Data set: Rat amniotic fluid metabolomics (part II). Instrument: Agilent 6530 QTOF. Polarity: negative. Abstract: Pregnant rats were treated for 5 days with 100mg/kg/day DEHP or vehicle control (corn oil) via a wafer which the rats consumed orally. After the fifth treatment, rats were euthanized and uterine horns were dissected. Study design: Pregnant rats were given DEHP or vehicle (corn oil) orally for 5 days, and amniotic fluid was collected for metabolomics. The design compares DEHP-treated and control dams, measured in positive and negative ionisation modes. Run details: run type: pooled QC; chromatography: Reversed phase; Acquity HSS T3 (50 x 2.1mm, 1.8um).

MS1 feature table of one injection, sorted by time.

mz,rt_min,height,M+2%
317.115,10.66,1.7e3,-
130.956,10.67,1.1e3,-
197.023,10.71,9.3e2,-
363.181,10.74,1.4e3,-
256.954,10.74,1.0e3,-
257.819,10.74,9.5e2,-
209.077,10.75,1.8e3,-
205.840,10.78,9.1e2,-
152.979,10.81,9.6e2,-
130.087,10.83,9.5e2,-
130.960,10.87,1.3e3,-
230.955,10.89,1.3e3,-
160.841,10.90,9.4e2,-
170.943,10.92,1.0e3,-
159.102,10.92,9.5e2,-
238.931,11.02,1.1e3,-
146.937,11.02,1.0e3,-
224.062,11.05,1.4e3,-
301.071,11.05,1.0e3,-
130.957,11.06,1.5e3,-
171.102,11.09,3.1e3,-
317.114,11.09,1.2e3,-
235.926,11.10,1.4e3,-
130.960,11.12,1.4e3,-
207.052,11.17,1.0e3,-
205.839,11.18,1.1e3,-
178.973,11.20,1.4e3,-
256.954,11.21,1.2e3,-
372.901,11.22,1.1e3,-
300.902,11.24,9.5e2,-
230.957,11.28,1.1e3,-
258.088,11.28,9.1e2,-
215.033,11.29,9.9e2,-
178.976,11.29,1.8e3,-
175.959,11.31,1.2e3,-
179.054,11.34,9.5e2,-
283.264,11.34,9.1e2,-
152.978,11.34,1.2e3,-
255.822,11.35,1.1e3,-
255.233,11.36,9.7e2,-
306.924,11.38,9.5e2,-
378.918,11.39,1.2e3,-
265.851,11.42,1.0e3,-
207.051,11.49,1.0e3,-
130.957,11.51,1.5e3,-
304.914,11.54,2.0e3,-
600.389,11.54,3.4e3,48
146.937,11.57,1.2e3,-
213.081,11.58,1.4e3,-
219.847,11.59,1.1e3,-
372.899,11.59,1.1e3,-
130.955,11.64,1.6e3,-
136.862,11.64,9.7e2,-
230.955,11.65,1.1e3,-
239.903,11.70,1.0e3,-
136.863,11.70,9.4e2,-
159.102,11.72,3.1e3,-
255.822,11.77,1.0e3,-
207.931,11.79,1.9e3,-
372.899,11.81,1.1e3,-
134.866,11.84,2.3e3,-
255.113,11.86,1.1e3,-
221.946,11.87,2.1e3,-
381.108,11.90,1.1e3,-
215.869,11.90,1.0e3,-
130.953,11.90,1.7e3,-
219.845,11.90,1.0e3,-
170.943,11.92,1.0e3,-
347.150,11.93,3.1e3,-
283.263,11.95,9.1e2,-
235.925,11.95,1.4e3,-
256.955,11.97,1.1e3,-
255.822,12.01,9.1e2,-
238.931,12.02,9.2e2,-
207.051,12.03,1.0e3,-
265.853,12.07,1.1e3,-
224.563,12.07,9.7e2,-
232.918,12.08,1.5e3,-
372.899,12.10,9.4e2,-
440.887,12.10,9.4e2,-
255.821,12.15,9.9e2,-
331.130,12.16,1.6e3,-
300.902,12.17,1.1e3,-
255.115,12.19,1.1e3,-
265.851,12.20,1.2e3,-
248.961,12.22,2.1e3,-
272.151,12.23,1.4e3,-
205.841,12.25,1.1e3,-
225.065,12.25,1.0e3,-
238.931,12.26,1.1e3,-
256.954,12.30,1.1e3,-
179.055,12.33,9.7e2,-
146.937,12.34,1.1e3,-
145.930,12.34,1.0e3,-
207.051,12.35,9.6e2,-
178.975,12.38,2.0e3,-
219.847,12.40,1.1e3,-
283.263,12.44,1.0e3,-
225.062,12.44,1.0e3,-
130.954,12.47,1.8e3,-
131.073,12.47,9.7e2,-
110.976,12.50,1.2e3,-
232.915,12.56,2.0e3,-
145.930,12.56,9.0e2,-
301.119,12.58,1.8e3,-
265.851,12.59,1.2e3,-
238.930,12.60,1.1e3,-
265.849,12.64,1.1e3,-
130.951,12.65,1.8e3,-
255.822,12.73,1.0e3,-
130.087,12.74,1.1e3,-
956.975,12.74,1.1e3,-
238.077,12.76,1.0e3,-
173.118,12.82,2.3e3,-
197.023,12.82,9.8e2,-
217.866,12.82,9.1e2,-
221.946,12.85,1.9e3,-
178.976,12.85,1.6e3,-
145.930,12.85,1.0e3,-
144.924,12.87,1.2e3,-
238.081,12.88,1.1e3,-
239.903,12.89,1.1e3,-
235.925,12.90,1.4e3,-
300.902,12.95,1.2e3,-
256.957,12.98,1.0e3,-
331.154,13.00,1.5e3,-
238.078,13.00,1.2e3,-
257.819,13.00,1.0e3,-
201.112,13.02,1.3e3,-
313.120,13.03,1.7e3,-
152.978,13.03,1.1e3,-
269.045,13.04,1.9e3,-
440.888,13.05,1.1e3,-
224.562,13.05,9.8e2,-
215.033,13.05,9.4e2,-
372.900,13.08,1.2e3,-
269.175,13.09,1.1e3,-
224.564,13.10,1.2e3,-
230.953,13.10,9.3e2,-
238.076,13.12,1.3e3,-
146.939,13.14,9.7e2,-
215.869,13.23,1.2e3,-
238.931,13.23,9.5e2,-
178.972,13.24,1.7e3,-
265.853,13.24,1.2e3,-
188.950,13.25,1.2e3,-
178.976,13.25,1.5e3,-
256.953,13.26,1.1e3,-
255.822,13.28,1.0e3,-
248.962,13.30,2.1e3,-
136.863,13.30,9.6e2,-
239.902,13.32,9.4e2,-
225.066,13.33,1.3e3,-
215.871,13.34,1.0e3,-
223.097,13.35,3.2e3,-
269.175,13.35,1.2e3,-
230.955,13.35,1.1e3,-
267.848,13.42,9.7e2,-
146.939,13.43,9.7e2,-
313.119,13.45,1.2e3,-
300.902,13.45,9.3e2,-
381.123,13.53,2.0e3,-
345.146,13.53,1.8e3,-
225.064,13.54,1.8e3,-
219.846,13.55,1.3e3,-
178.974,13.55,1.8e3,-
154.981,13.55,9.2e2,-
943.999,13.56,2.5e3,-
134.867,13.57,2.0e3,-
185.117,13.57,1.2e3,-
300.902,13.60,9.4e2,-
255.822,13.61,1.2e3,-
257.818,13.62,9.4e2,-
178.975,13.63,1.6e3,-
238.078,13.63,1.1e3,-
152.978,13.68,1.2e3,-
225.065,13.69,1.8e3,-
178.974,13.70,1.6e3,-
256.954,13.72,9.3e2,-
265.851,13.75,1.3e3,-
146.936,13.76,1.2e3,-
113.989,13.76,9.3e2,-
257.820,13.78,1.2e3,-
230.955,13.80,1.3e3,-
170.942,13.80,9.7e2,-
258.055,13.83,1.2e3,-
300.903,13.88,1.0e3,-
205.839,13.89,1.6e3,-
283.264,13.89,9.2e2,-
161.045,13.90,9.7e2,-
257.821,13.90,1.2e3,-
232.916,13.91,1.9e3,-
239.903,13.93,1.1e3,-
381.122,13.97,2.0e3,33
255.232,13.97,9.5e2,-
345.147,13.98,1.7e3,-
134.865,14.01,2.0e3,-
258.058,14.03,1.3e3,-
313.119,14.06,3.1e3,-
239.905,14.06,9.6e2,-
129.936,14.10,9.2e2,-
233.080,14.12,1.3e3,-
258.056,14.13,1.0e3,-
219.845,14.19,1.2e3,-
256.954,14.19,1.1e3,-
265.852,14.20,1.1e3,-
228.161,14.20,1.1e3,-
251.129,14.20,9.7e2,-
967.003,14.21,4.6e3,-
957.971,14.21,2.8e3,-
956.973,14.21,1.7e3,-
120.038,14.21,1.1e3,-
389.197,14.23,3.9e3,-
221.843,14.23,9.7e2,-
258.055,14.23,9.2e2,-
267.030,14.26,1.4e3,-
207.931,14.27,1.6e3,-
238.931,14.28,9.4e2,-
134.867,14.35,1.8e3,-
187.133,14.38,1.2e3,-
347.185,14.43,1.6e3,-
313.119,14.47,2.8e3,-
257.819,14.48,1.4e3,-
267.848,14.49,1.2e3,-
280.168,14.50,1.2e3,-
178.974,14.51,1.5e3,-
265.850,14.51,1.3e3,-
145.930,14.51,1.2e3,-
329.190,14.52,1.6e3,-
361.126,14.53,1.3e3,-
134.890,14.53,1.2e3,-
146.936,14.54,1.2e3,-
115.040,14.55,2.4e3,-
201.889,14.55,9.1e2,-
205.841,14.56,1.2e3,-
225.066,14.57,2.2e3,-
233.862,14.57,1.1e3,-
300.901,14.61,1.0e3,-
255.822,14.61,1.6e3,-
225.149,14.64,2.6e3,-
230.957,14.66,1.3e3,-
219.847,14.68,1.6e3,-
291.124,14.69,2.9e3,-
224.563,14.69,2.0e3,-
134.866,14.71,1.9e3,-
283.264,14.71,1.1e3,-
265.851,14.71,1.5e3,-
136.862,14.71,1.0e3,-
225.067,14.72,1.8e3,-
170.943,14.79,1.1e3,-
258.055,14.81,1.1e3,-
178.971,14.82,1.6e3,-
372.901,14.82,1.3e3,-
255.231,14.82,9.4e2,-
248.961,14.85,2.2e3,-
258.057,14.86,1.0e3,-
239.903,14.87,1.3e3,-
129.974,14.90,9.1e2,-
257.819,14.91,1.3e3,-
300.904,14.91,1.1e3,-
215.129,14.92,1.5e3,-
238.930,14.92,9.5e2,-
163.896,14.95,1.0e3,-
440.888,14.95,9.6e2,-
300.901,14.96,1.2e3,-
221.843,15.00,1.1e3,-
207.931,15.02,1.6e3,-
134.865,15.06,1.8e3,-
413.165,15.06,9.2e2,-
345.171,15.06,4.9e3,-
146.938,15.07,1.2e3,-
258.056,15.07,1.1e3,-
300.905,15.07,1.0e3,-
351.076,15.10,1.0e3,-
289.106,15.11,2.4e3,-
187.133,15.12,1.2e3,-
178.973,15.13,1.8e3,-
163.898,15.14,1.1e3,-
235.925,15.16,1.6e3,-
134.868,15.21,2.0e3,-
163.896,15.22,9.8e2,-
217.865,15.27,1.0e3,-
199.133,15.28,1.8e3,-
267.848,15.28,9.8e2,-
162.839,15.29,1.6e3,-
233.863,15.30,9.6e2,-
279.868,15.31,9.8e2,-
283.264,15.31,1.0e3,-
323.150,15.34,2.7e3,-
219.845,15.34,1.4e3,-
345.132,15.35,1.4e3,-
217.867,15.35,9.6e2,-
251.093,15.36,4.0e3,-
372.900,15.36,1.1e3,-
207.102,15.37,1.7e3,-
329.140,15.38,1.4e3,-
255.232,15.38,1.1e3,-
146.936,15.40,1.2e3,-
101.936,15.40,9.3e2,-
134.891,15.41,1.1e3,-
372.902,15.41,1.3e3,-
163.897,15.41,9.7e2,-
249.150,15.43,9.5e2,-
293.139,15.44,3.3e3,-
219.846,15.44,1.3e3,-
512.269,15.46,1.6e3,-
173.117,15.46,9.7e2,-
313.119,15.47,3.3e3,-
173.927,15.50,1.1e3,-
201.148,15.50,9.5e2,-
230.955,15.51,1.4e3,-
249.113,15.54,2.7e3,-
267.848,15.56,1.1e3,-
146.938,15.58,1.2e3,-
129.974,15.58,1.0e3,-
170.941,15.59,9.3e2,-
134.890,15.61,1.2e3,-
300.902,15.66,1.2e3,-
582.272,15.68,1.2e3,-
173.925,15.68,9.2e2,-
146.936,15.71,1.3e3,-
134.889,15.75,1.1e3,-
219.847,15.76,1.6e3,-
152.979,15.77,1.3e3,-
459.060,15.79,1.1e3,-
365.076,15.79,9.5e2,-
391.072,15.80,2.0e3,-
397.088,15.81,1.7e3,-
134.870,15.82,1.8e3,-
257.819,15.82,1.2e3,-
512.268,15.84,3.8e3,-
178.972,15.85,1.6e3,-
310.163,15.85,1.5e3,-
232.918,15.85,1.5e3,-
175.959,15.85,1.3e3,-
173.927,15.85,9.6e2,-
132.868,15.86,2.3e3,-
221.843,15.86,1.1e3,-
331.155,15.87,3.3e3,-
232.916,15.89,1.8e3,-
513.271,15.89,1.3e3,-
283.264,15.89,9.8e2,-
113.988,15.90,1.1e3,-
239.902,15.92,9.8e2,-
146.937,15.94,1.1e3,-
279.866,15.94,1.0e3,-
221.843,15.95,1.2e3,-
253.142,15.95,1.1e3,-
223.133,15.97,1.1e3,-
219.847,15.98,1.6e3,-
180.973,16.04,3.8e3,-
154.974,16.04,1.2e3,-
248.961,16.05,2.2e3,-
239.083,16.05,9.1e2,-
239.904,16.06,1.0e3,-
170.944,16.06,1.0e3,-
258.056,16.07,1.3e3,-
265.850,16.10,1.3e3,-
238.582,16.10,1.1e3,-
238.579,16.11,1.0e3,-
146.938,16.11,9.7e2,-
119.908,16.14,1.0e3,-
239.901,16.15,1.2e3,-
217.865,16.15,9.8e2,-
265.852,16.16,1.7e3,-
257.819,16.16,1.6e3,-
146.935,16.16,1.2e3,-
280.164,16.16,9.1e2,-
304.212,16.17,2.6e3,-
290.196,16.17,1.1e3,-
280.167,16.17,1.0e3,-
283.263,16.17,1.0e3,-
323.118,16.18,1.2e3,-
217.866,16.19,1.0e3,-
288.616,16.20,1.0e3,-
187.873,16.20,9.1e2,-
267.160,16.21,1.5e3,-
154.973,16.21,1.0e3,-
300.905,16.25,1.1e3,-
281.863,16.27,9.7e2,-
101.936,16.29,1.0e3,-
239.902,16.29,9.6e2,-
230.956,16.30,1.2e3,-
119.910,16.31,9.1e2,-
211.918,16.32,1.1e3,-
238.579,16.32,1.1e3,-
154.973,16.34,9.3e2,-
146.938,16.35,1.3e3,-
440.888,16.35,1.1e3,-
267.116,16.36,2.3e3,-
300.905,16.37,1.2e3,-
239.083,16.38,1.2e3,-
230.955,16.38,1.0e3,-
316.947,16.38,9.3e2,-
225.066,16.39,2.4e3,-
267.156,16.39,1.0e3,-
463.198,16.41,1.8e3,-
453.168,16.42,1.6e3,33
279.866,16.46,1.0e3,-
134.890,16.48,1.4e3,-
